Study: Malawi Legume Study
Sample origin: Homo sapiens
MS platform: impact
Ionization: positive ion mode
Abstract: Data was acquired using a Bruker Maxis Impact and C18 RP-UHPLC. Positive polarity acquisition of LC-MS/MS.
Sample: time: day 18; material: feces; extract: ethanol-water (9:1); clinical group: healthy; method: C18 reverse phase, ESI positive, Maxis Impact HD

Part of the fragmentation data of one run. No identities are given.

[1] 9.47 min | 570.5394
{81.0317, 6%} {85.0987, 7%} {117.0961, 16%} {124.0506, 7%} {147.0086, 15%} {193.0426, 7%} {221.9402, 6%} {226.2430, 7%} {226.9513, 7%} {238.2631, 7%} {270.2558, 9%} {284.2974, 29%} {285.3036, 14%} {298.3158, 13%} {304.3167, 7%} {326.2669, 8%} {352.8080, 9%} {383.2105, 8%} {446.3321, 7%} {469.3344, 10%} {493.0723, 7%} {493.2376, 7%} {509.7672, 6%} {510.4910, 9%} {510.6972, 6%} {511.4871, 12%} {533.4020, 6%} {535.5234, 10%} {552.5168, 38%} {553.5316, 10%} {567.2762, 11%} {567.3647, 9%} {568.2877, 8%} {568.5275, 10%} {568.5605, 16%} {570.5441, 100%}

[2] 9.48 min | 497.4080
{90.9781, 4%} {119.0817, 7%} {123.0378, 9%} {129.1130, 4%} {133.0877, 9%} {158.9644, 9%} {159.1055, 5%} {175.1318, 5%} {177.1121, 5%} {181.0781, 6%} {191.1773, 5%} {195.1845, 8%} {221.1411, 4%} {226.9539, 10%} {228.9603, 5%} {235.1239, 4%} {258.1602, 4%} {272.2083, 5%} {273.1317, 6%} {273.1959, 5%} {302.8278, 5%} {328.8813, 4%} {353.2582, 5%} {355.2823, 4%} {363.1909, 4%} {365.1521, 4%} {381.9447, 4%} {427.3085, 6%} {446.9709, 4%} {448.3775, 5%} {466.3814, 8%} {494.3263, 5%} {494.4864, 7%} {494.5500, 9%} {495.8273, 5%} {497.4099, 100%}

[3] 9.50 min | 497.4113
{87.0435, 7%} {90.9788, 8%} {123.0299, 7%} {137.0600, 7%} {158.9641, 11%} {177.0798, 6%} {197.1165, 8%} {197.9948, 6%} {212.2358, 6%} {218.0517, 8%} {223.1301, 6%} {237.1084, 8%} {284.8163, 7%} {312.1920, 8%} {313.2270, 8%} {321.2682, 8%} {323.6987, 7%} {326.8897, 9%} {333.2087, 6%} {358.9406, 7%} {381.9125, 8%} {418.9979, 7%} {426.2219, 6%} {437.1791, 7%} {454.3542, 6%} {465.3897, 10%} {467.3790, 7%} {480.9419, 8%} {483.4059, 8%} {494.2020, 7%} {494.4208, 7%} {494.5678, 20%} {495.2164, 8%} {495.4248, 8%} {495.5688, 14%} {497.4079, 100%}

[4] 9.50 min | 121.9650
{82.0642, 8%} {101.0108, 15%} {114.9772, 6%} {121.9646, 100%}

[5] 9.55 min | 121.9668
{121.9413, 10%} {121.9663, 100%} {122.0722, 19%} {122.0978, 37%}

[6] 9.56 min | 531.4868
{89.0563, 2%} {90.9745, 3%} {101.0718, 3%} {158.9590, 2%} {162.9912, 2%} {170.0300, 3%} {173.0844, 3%} {195.9724, 1%} {208.9125, 2%} {226.9512, 22%} {228.9970, 2%} {229.1927, 3%} {233.1712, 2%} {237.1039, 2%} {242.8467, 2%} {254.2858, 2%} {260.1181, 2%} {263.9644, 2%} {279.1735, 2%} {279.9397, 3%} {285.8136, 2%} {315.9759, 3%} {326.8913, 2%} {330.8388, 2%} {343.1684, 2%} {352.7572, 2%} {395.7694, 3%} {461.2153, 3%} {464.2136, 2%} {465.0799, 2%} {485.2968, 2%} {502.5708, 3%} {505.8293, 3%} {512.3646, 2%} {529.4023, 4%} {531.4877, 100%}

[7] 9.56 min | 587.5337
{80.9488, 43%} {99.0814, 55%} {113.0494, 51%} {119.0021, 80%} {191.0173, 47%} {195.9691, 82%} {220.0543, 55%} {221.9910, 41%} {226.9504, 75%} {235.9676, 71%} {250.8531, 59%} {255.9093, 59%} {258.9781, 39%} {282.2453, 61%} {303.9728, 41%} {307.3120, 75%} {317.8727, 69%} {352.9042, 67%} {364.0042, 65%} {383.1784, 43%} {386.0284, 71%} {387.9574, 63%} {401.0125, 41%} {445.1767, 43%} {459.9591, 45%} {497.8983, 43%} {500.9701, 49%} {528.9753, 43%} {530.3805, 51%} {544.9442, 47%} {583.2198, 100%} {584.0564, 57%} {584.3731, 76%} {584.4063, 51%} {584.7238, 51%} {585.0559, 49%}

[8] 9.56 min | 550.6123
{90.9759, 8%} {106.9665, 8%} {158.9620, 9%} {163.1493, 9%} {170.0696, 8%} {184.8884, 11%} {185.1323, 10%} {216.9328, 13%} {233.0284, 8%} {251.9911, 12%} {253.9709, 9%} {277.1475, 10%} {289.0858, 11%} {298.3472, 100%} {299.3600, 13%} {316.2825, 13%} {321.9414, 15%} {321.9721, 12%} {331.2005, 9%} {336.8941, 11%} {345.2359, 9%} {381.1616, 9%} {413.3351, 9%} {433.2661, 10%} {446.4165, 8%} {485.3160, 9%} {485.3609, 15%} {490.2808, 13%} {493.5215, 9%} {498.2552, 11%} {505.1017, 12%} {515.2804, 10%} {548.2955, 10%} {548.3569, 10%} {548.5034, 29%} {548.6141, 9%}

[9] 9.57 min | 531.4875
{80.9473, 2%} {90.9750, 3%} {140.0651, 1%} {158.9635, 3%} {169.0365, 2%} {181.0831, 1%} {184.8540, 1%} {190.8920, 1%} {206.1319, 1%} {226.9510, 14%} {227.9522, 1%} {237.1143, 1%} {237.9747, 1%} {243.8731, 1%} {258.9967, 1%} {316.1036, 1%} {318.8719, 1%} {337.1017, 1%} {361.9191, 1%} {368.9687, 1%} {377.9589, 1%} {394.8830, 1%} {398.9713, 1%} {411.0352, 1%} {471.3391, 1%} {482.1814, 1%} {486.5118, 1%} {507.8499, 1%} {511.3306, 1%} {525.3572, 1%} {526.3650, 1%} {528.2931, 1%} {529.3209, 2%} {529.5758, 1%} {529.9766, 1%} {531.4868, 100%}

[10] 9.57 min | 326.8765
{90.9756, 100%} {104.0102, 6%} {105.0030, 5%} {113.0576, 7%} {147.0095, 7%} {158.9620, 79%} {190.8925, 6%} {191.0124, 8%} {218.9789, 5%} {227.1660, 7%} {253.0390, 7%} {255.1181, 8%} {259.9986, 6%} {260.9177, 7%} {261.8905, 5%} {263.9732, 12%} {265.1056, 5%} {279.9066, 5%} {287.1668, 5%} {325.1672, 9%} {325.1963, 6%} {325.2349, 6%}

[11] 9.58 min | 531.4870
{90.9788, 2%} {111.0890, 1%} {123.0424, 1%} {158.9633, 3%} {184.8937, 1%} {215.0006, 1%} {226.9498, 11%} {227.9502, 1%} {268.2893, 1%} {284.2949, 1%} {287.3045, 1%} {295.8921, 1%} {299.1579, 1%} {305.1735, 1%} {315.9629, 1%} {322.1894, 1%} {351.0068, 1%} {352.8498, 1%} {360.0731, 1%} {362.9311, 1%} {414.0258, 1%} {416.9440, 1%} {418.9078, 1%} {460.9687, 1%} {461.1824, 1%} {465.2343, 1%} {485.3072, 1%} {492.5036, 1%} {510.5152, 3%} {511.5257, 1%} {528.4468, 1%} {528.5281, 1%} {529.0444, 1%} {529.2225, 1%} {529.4579, 1%} {531.4858, 100%}

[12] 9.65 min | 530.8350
{87.9770, 5%} {90.9762, 33%} {107.9651, 6%} {122.9808, 8%} {156.9443, 7%} {158.9637, 21%} {159.9646, 6%} {165.0122, 6%} {190.9014, 18%} {193.0820, 7%} {195.0851, 7%} {195.9664, 7%} {226.9522, 100%} {237.1479, 6%} {243.0603, 6%} {261.0885, 6%} {265.1461, 7%} {274.7974, 6%} {283.2604, 6%} {285.3040, 6%} {294.9344, 5%} {300.8936, 7%} {324.1570, 6%} {330.1525, 7%} {352.8100, 9%} {355.1522, 6%} {378.2064, 7%} {388.2101, 7%} {411.0687, 8%} {419.3150, 7%} {427.2997, 10%} {436.8946, 6%} {461.0354, 7%} {470.3590, 7%} {509.4974, 6%} {529.2803, 6%}
